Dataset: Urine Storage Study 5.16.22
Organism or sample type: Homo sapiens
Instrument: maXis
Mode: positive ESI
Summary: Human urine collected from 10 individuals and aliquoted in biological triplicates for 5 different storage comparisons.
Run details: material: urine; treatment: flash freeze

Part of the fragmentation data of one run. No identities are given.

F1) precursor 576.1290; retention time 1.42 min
210.044|0.20,218.012|0.20,228.053|0.24
236.023|0.39,254.034|1.00,272.043|0.24
327.101|0.25,345.107|0.15,371.093|0.13
383.083|0.13,397.073|0.31,398.072|0.11
415.081|0.53,416.088|0.12

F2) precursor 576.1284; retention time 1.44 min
174.023|0.17,192.034|0.20,210.043|0.40
218.012|0.38,228.054|0.28,236.023|0.56
254.034|1.00,272.043|0.28,327.102|0.32
345.112|0.32,383.083|0.15,397.070|0.37
415.080|0.92,416.082|0.18

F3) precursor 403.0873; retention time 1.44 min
105.034|0.27,147.044|0.08,196.056|0.06
224.028|1.00,225.030|0.15,225.069|0.05
225.106|0.09,295.103|0.11,300.075|0.06
357.079|0.05

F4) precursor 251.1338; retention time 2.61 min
89.039|0.19,117.033|0.50,117.071|0.03
118.036|0.06,134.035|0.08,145.029|1.00
145.068|0.05,146.031|0.09,149.059|0.33
177.054|0.65,178.057|0.15

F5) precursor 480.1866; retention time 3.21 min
115.052|0.04,137.060|0.04,160.052|0.05
171.042|0.07,175.075|0.04,197.080|0.05
203.070|1.00,204.074|0.11,205.079|0.03
304.154|0.62,305.159|0.11

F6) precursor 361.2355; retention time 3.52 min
107.086|0.14,135.115|0.11,141.017|0.05
169.119|0.05,361.235|1.00

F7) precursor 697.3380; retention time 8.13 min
239.051|0.04,337.023|0.12,393.085|0.15
394.088|0.04,525.177|0.20,526.182|0.08
581.242|1.00,582.246|0.26,583.248|0.08
637.305|0.73,638.309|0.16,639.301|0.04
659.286|0.73,660.293|0.15

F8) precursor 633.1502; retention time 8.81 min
209.077|0.04,215.183|0.03,223.061|0.04
224.065|0.04,225.060|0.06,299.061|0.06
301.058|0.05,355.065|0.07,357.067|0.08
358.078|0.05,361.026|0.09,373.105|0.04
631.486|0.04,633.151|1.00

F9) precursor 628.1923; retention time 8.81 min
167.057|0.11,223.063|0.36,225.041|0.23
266.998|0.11,281.051|0.11,285.010|0.26
286.012|0.17,299.060|0.48,355.070|1.00
356.068|0.46,357.065|0.20,359.031|0.18
371.101|0.27,373.093|0.14

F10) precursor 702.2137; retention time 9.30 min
184.072|0.17,223.063|0.62,225.042|0.21
285.010|0.43,299.061|0.75,300.061|0.18
341.020|0.18,355.070|1.00,356.070|0.35
357.067|0.20,359.029|0.49,360.028|0.20
371.101|0.25,429.090|0.34

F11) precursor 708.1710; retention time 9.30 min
123.041|0.10,137.129|0.09,184.073|0.51
197.079|0.09,223.064|0.17,225.045|0.12
301.054|0.10,355.264|0.10,356.070|0.10
357.067|0.15,360.032|0.15,361.029|0.13
706.495|0.10,708.168|1.00

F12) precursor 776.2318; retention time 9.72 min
223.064|0.31,281.051|0.14,285.009|0.23
299.060|0.51,300.061|0.13,355.070|1.00
356.073|0.32,357.068|0.16,359.028|0.44
360.027|0.14,371.101|0.36,373.094|0.13
429.088|0.29,430.088|0.12

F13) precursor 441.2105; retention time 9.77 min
89.060|0.70,121.064|0.52,123.041|1.00
123.082|0.55,133.086|0.39,137.053|0.32
181.083|0.40,223.099|0.41,225.075|0.34
237.107|0.38,267.119|0.47,277.215|0.34
311.143|0.55

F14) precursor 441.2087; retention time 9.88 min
89.060|0.39,121.063|1.00,123.042|0.75
133.085|0.72,139.072|0.38,165.089|0.42
181.085|0.42,195.095|0.58,197.079|0.67
237.108|1.00,239.149|0.42,253.102|0.53
255.125|0.43,311.146|0.43

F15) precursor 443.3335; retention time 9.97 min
121.064|0.06,123.040|0.10,147.083|0.03
149.132|0.03,165.091|0.11,177.088|0.04
197.079|0.05,233.194|0.03,253.138|0.03
277.219|0.05,295.148|0.04,315.178|0.05
441.235|0.03,443.333|1.00

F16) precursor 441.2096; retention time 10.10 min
121.063|1.00,123.043|0.38,133.085|0.93
137.056|0.38,139.075|0.44,151.073|0.28
177.121|0.28,209.077|0.39,221.121|0.31
223.091|0.46,237.108|0.44,251.120|0.33
277.216|0.47,439.220|0.30

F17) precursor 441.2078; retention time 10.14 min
89.059|1.00,121.064|0.81,123.042|0.67
133.085|0.25,165.091|0.51,179.109|0.25
181.085|0.58,195.098|0.30,233.192|0.27
237.107|0.30,255.122|0.31,311.141|0.36
315.180|0.41

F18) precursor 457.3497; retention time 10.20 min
137.054|0.08,177.088|0.06,193.082|0.05
207.137|0.06,209.078|0.09,295.154|0.05
457.350|1.00

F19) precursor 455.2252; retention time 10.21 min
109.100|0.46,123.042|0.61,181.083|0.90
193.085|1.00,207.103|0.64,223.096|0.61
255.119|0.53,453.211|0.83

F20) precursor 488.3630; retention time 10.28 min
89.057|0.15,121.064|0.28,123.041|0.35
141.051|0.15,195.097|0.19,197.079|0.20
209.070|0.19,277.216|0.16,488.364|1.00

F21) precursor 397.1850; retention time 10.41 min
121.065|1.00,123.042|0.14,133.089|0.36
147.080|0.11,165.089|0.22,207.097|0.12
233.186|0.12,271.156|0.25

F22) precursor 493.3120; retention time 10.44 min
123.079|0.06,133.086|0.10,191.061|0.05
195.104|0.05,491.220|0.05,491.324|0.06
493.313|1.00

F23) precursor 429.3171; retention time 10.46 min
147.116|0.05,427.298|0.16,429.319|1.00

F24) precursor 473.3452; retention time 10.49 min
123.080|0.07,197.079|0.05,473.344|1.00

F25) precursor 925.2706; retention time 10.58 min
223.064|0.23,285.010|0.19,299.064|0.28
341.018|0.14,355.070|1.00,356.071|0.31
357.067|0.25,359.029|0.43,360.028|0.17
371.102|0.54,372.105|0.13,373.094|0.15
429.089|0.43,445.121|0.13

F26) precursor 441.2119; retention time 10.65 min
113.059|0.54,121.064|0.99,123.042|1.00
133.087|0.77,165.091|0.51,209.078|0.81
233.190|0.71,237.111|0.42,441.212|0.49

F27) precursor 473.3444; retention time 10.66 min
123.043|0.10,211.094|0.08,471.286|0.06
473.345|1.00

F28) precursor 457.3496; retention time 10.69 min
123.041|0.07,123.081|0.07,137.055|0.06
165.083|0.04,197.078|0.06,209.080|0.05
237.111|0.05,255.118|0.04,457.349|1.00

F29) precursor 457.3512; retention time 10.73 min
109.065|0.07,123.042|0.07,123.078|0.08
181.083|0.05,197.078|0.08,255.123|0.06
457.351|1.00

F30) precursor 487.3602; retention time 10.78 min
121.065|0.04,123.042|0.08,123.079|0.05
133.080|0.03,165.093|0.06,183.064|0.04
233.189|0.07,237.110|0.06,277.215|0.05
487.361|1.00

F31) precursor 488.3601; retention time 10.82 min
121.064|0.23,123.079|0.46,165.092|0.19
233.196|0.18,488.365|1.00

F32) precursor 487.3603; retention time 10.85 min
89.059|0.05,121.064|0.11,133.099|0.04
179.109|0.03,233.191|0.05,359.210|0.04
487.359|1.00

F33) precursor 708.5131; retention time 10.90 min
439.202|0.15,495.266|0.85,496.268|0.21
497.269|0.04,551.330|0.97,552.331|0.32
553.335|0.09,607.392|1.00,608.396|0.37
609.397|0.09,663.452|0.80,664.459|0.38
665.466|0.07,708.513|0.16

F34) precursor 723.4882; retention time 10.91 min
439.203|0.12,495.266|0.60,496.270|0.19
551.328|0.66,552.332|0.26,553.334|0.04
607.391|0.63,608.394|0.28,609.398|0.08
663.453|0.46,664.459|0.21,665.463|0.05
685.435|1.00,686.441|0.34

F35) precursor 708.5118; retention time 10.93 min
383.146|0.04,439.201|0.19,495.265|0.64
496.270|0.30,551.330|1.00,552.339|0.23
553.328|0.08,607.391|0.96,608.395|0.40
609.404|0.06,663.454|0.78,664.456|0.25
665.462|0.14,708.514|0.20

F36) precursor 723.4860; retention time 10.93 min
439.200|0.12,495.264|0.55,496.269|0.20
497.269|0.06,551.328|0.63,552.333|0.18
553.330|0.05,607.393|0.50,608.395|0.22
663.453|0.37,664.458|0.17,685.437|1.00
686.438|0.34,687.445|0.06

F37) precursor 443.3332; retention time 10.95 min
89.060|0.09,121.063|0.15,123.041|0.06
147.079|0.05,165.091|0.11,177.112|0.04
209.118|0.04,233.190|0.07,239.091|0.04
277.214|0.04,295.148|0.06,315.184|0.13
441.316|0.04,443.335|1.00

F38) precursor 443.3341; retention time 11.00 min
89.059|0.08,121.063|0.11,123.036|0.03
147.080|0.06,165.092|0.04,193.083|0.04
197.078|0.03,209.113|0.04,277.220|0.04
315.184|0.04,441.356|0.04,443.335|1.00

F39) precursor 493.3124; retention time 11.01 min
89.059|0.06,249.111|0.07,251.084|0.06
283.173|0.05,491.266|0.05,491.299|0.06
493.314|1.00

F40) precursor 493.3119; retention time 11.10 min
181.083|0.05,235.096|0.06,237.112|0.05
321.131|0.05,491.301|0.11,491.345|0.05
493.311|1.00

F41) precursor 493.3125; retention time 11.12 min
89.061|0.05,205.118|0.05,211.095|0.08
223.093|0.06,235.128|0.05,491.298|0.10
493.312|1.00

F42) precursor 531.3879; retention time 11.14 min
109.100|0.06,529.259|0.05,529.458|0.05
531.387|1.00

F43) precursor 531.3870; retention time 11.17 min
529.370|0.08,531.387|1.00

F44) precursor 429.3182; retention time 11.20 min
85.062|0.06,427.225|0.05,427.300|0.06
429.317|1.00

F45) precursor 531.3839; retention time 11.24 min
116.070|0.05,123.040|0.07,197.074|0.06
531.386|1.00

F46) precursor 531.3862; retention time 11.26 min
123.041|0.04,135.077|0.04,137.054|0.04
179.066|0.04,221.116|0.06,529.369|0.05
531.385|1.00

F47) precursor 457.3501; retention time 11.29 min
123.037|0.07,137.055|0.12,181.083|0.06
323.146|0.05,457.348|1.00

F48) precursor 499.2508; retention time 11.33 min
89.061|1.00,123.041|0.90,181.086|0.53
197.077|0.86,209.079|0.52,295.141|0.59
497.265|0.72

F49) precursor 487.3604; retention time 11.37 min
485.343|0.03,487.361|1.00

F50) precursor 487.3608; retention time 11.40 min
121.067|0.04,125.101|0.04,233.190|0.05
487.359|1.00

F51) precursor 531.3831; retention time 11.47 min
123.040|0.08,138.063|0.05,181.088|0.04
197.077|0.04,251.127|0.04,531.386|1.00

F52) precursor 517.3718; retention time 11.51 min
123.041|0.10,137.059|0.08,255.112|0.05
347.173|0.09,515.259|0.06,515.359|0.11
515.430|0.05,517.370|1.00

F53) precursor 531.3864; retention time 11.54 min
89.060|0.05,123.043|0.07,133.085|0.04
197.080|0.05,529.253|0.04,531.386|1.00

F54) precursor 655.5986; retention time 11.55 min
89.061|0.07,123.041|0.07,195.095|0.05
655.599|1.00

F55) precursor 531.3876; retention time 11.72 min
255.122|0.04,529.437|0.04,531.388|1.00

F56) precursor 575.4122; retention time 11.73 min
137.055|0.05,195.098|0.06,573.420|0.05
575.415|1.00

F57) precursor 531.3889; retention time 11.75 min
95.088|0.04,123.037|0.04,153.053|0.04
181.084|0.05,269.140|0.07,529.376|0.05
531.388|1.00

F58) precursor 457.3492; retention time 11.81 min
137.056|0.06,165.051|0.06,329.155|0.05
457.352|1.00

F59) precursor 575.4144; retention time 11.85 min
123.042|0.12,181.082|0.05,251.128|0.06
518.375|0.05,575.415|1.00

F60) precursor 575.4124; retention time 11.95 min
123.080|0.11,139.079|0.05,179.067|0.05
197.077|0.05,279.150|0.05,573.381|0.06
573.418|0.10,575.413|1.00
